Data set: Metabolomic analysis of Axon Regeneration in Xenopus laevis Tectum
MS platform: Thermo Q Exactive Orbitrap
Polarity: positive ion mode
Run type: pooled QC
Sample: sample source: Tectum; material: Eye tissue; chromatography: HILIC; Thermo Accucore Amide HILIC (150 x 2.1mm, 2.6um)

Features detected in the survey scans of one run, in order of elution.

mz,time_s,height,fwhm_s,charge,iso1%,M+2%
332.330,347,4.4e5,4,1,33,-
172.979,347,4.3e5,6,-,-,-
240.966,347,4.3e5,6,-,-,-
256.299,347,4.2e5,6,1,20,-
304.299,347,3.8e5,6,1,21,-
132.077,347,3.4e5,3,-,-,-
210.133,347,3.3e5,7,-,-,-
242.925,347,3.0e5,7,-,-,-
203.223,347,2.8e5,6,-,-,-
196.206,347,2.8e5,6,1,14,-
146.980,347,2.8e5,6,-,-,-
298.310,347,2.6e5,6,1,12,-
216.922,347,2.5e5,6,-,-,-
104.096,347,2.5e5,6,-,-,-
250.201,347,2.4e5,6,-,-,-
104.104,347,2.2e5,5,-,-,-
125.107,347,2.1e5,5,-,-,-
308.954,347,2.1e5,6,-,-,-
126.128,347,2.1e5,5,-,-,-
222.169,347,1.9e5,6,-,-,-
174.938,347,1.8e5,6,-,-,-
132.102,347,1.7e5,6,-,-,-
139.123,347,1.7e5,5,-,-,-
261.130,347,1.7e5,5,-,-,-
308.242,347,1.6e5,6,-,-,-
130.159,347,1.6e5,6,-,-,-
121.974,347,1.6e5,7,-,-,-
102.092,347,1.5e5,6,-,-,-
202.180,347,1.5e5,6,-,-,-
204.123,347,1.4e5,6,-,-,-
182.190,347,1.4e5,6,-,-,-
305.156,347,1.3e5,6,-,-,-
331.208,347,1.3e5,4,1,12,-
300.325,347,1.3e5,6,1,14,-
318.291,347,1.2e5,6,1,33,55
176.164,347,1.2e5,6,-,-,-
227.125,347,1.2e5,6,-,-,-
278.232,347,1.1e5,6,3,37,-
86.097,347,1.1e5,5,-,-,-
114.128,347,1.0e5,6,-,-,-
360.361,347,1.0e5,7,1,33,-
278.066,347,1.0e5,6,2,41,-
158.154,347,1.0e5,5,-,-,-
230.938,347,9.9e4,7,-,-,-
126.102,347,9.9e4,6,-,-,-
279.093,347,9.8e4,6,1,20,-
213.109,347,9.6e4,6,-,-,-
322.969,347,9.5e4,5,-,-,-
232.896,347,9.4e4,6,-,-,-
329.172,347,9.3e4,7,-,-,-
135.003,347,8.7e4,6,-,-,-
188.953,347,8.0e4,6,-,-,-
233.078,347,7.9e4,8,-,-,-
212.149,347,7.8e4,6,-,-,-
90.092,347,7.8e4,6,-,-,-
120.102,347,7.8e4,8,-,-,-
336.273,347,7.8e4,7,-,-,-
243.099,347,7.7e4,5,-,-,-
597.338,347,7.7e4,5,1,18,-
324.927,347,7.6e4,7,-,-,-
148.133,347,7.5e4,4,-,-,-
218.919,347,7.5e4,7,-,-,-
186.995,347,7.4e4,6,-,-,-
365.156,347,7.3e4,6,-,-,-
80.948,347,7.3e4,7,-,-,-
349.182,347,7.3e4,6,-,-,-
207.206,347,7.1e4,7,-,-,-
271.151,347,7.0e4,6,-,-,-
240.180,347,6.9e4,7,-,-,-
301.284,347,6.9e4,7,-,-,-
173.078,347,6.9e4,6,-,-,-
257.135,347,6.8e4,6,-,-,-
196.003,347,6.8e4,9,-,-,-
233.118,347,6.5e4,6,-,-,-
203.175,347,6.3e4,5,-,-,-
233.174,347,6.3e4,6,-,-,-
277.104,347,6.2e4,5,-,-,-
393.208,347,6.2e4,6,-,-,-
123.971,347,6.1e4,7,-,-,-
168.113,347,6.1e4,6,-,-,-
298.925,347,6.0e4,5,-,-,-
229.141,347,5.9e4,4,-,-,-
289.140,347,5.7e4,7,-,-,-
425.286,347,5.6e4,6,-,-,-
553.312,347,5.6e4,5,-,-,-
265.111,347,5.5e4,6,-,-,-
284.909,347,5.5e4,6,-,-,-
296.242,347,5.5e4,12,-,-,-
315.177,347,5.5e4,5,-,-,-
409.182,347,5.3e4,8,-,-,-
251.185,347,5.3e4,6,-,-,-
390.956,347,5.2e4,6,-,-,-
329.315,347,5.2e4,7,-,-,-
321.130,347,5.1e4,6,-,-,-
378.899,347,4.9e4,5,-,-,-
148.993,347,4.8e4,7,-,-,-
141.102,347,4.7e4,12,-,-,-
337.145,347,4.6e4,6,-,-,-
243.183,347,4.5e4,6,-,-,-
300.883,347,4.5e4,5,-,-,-
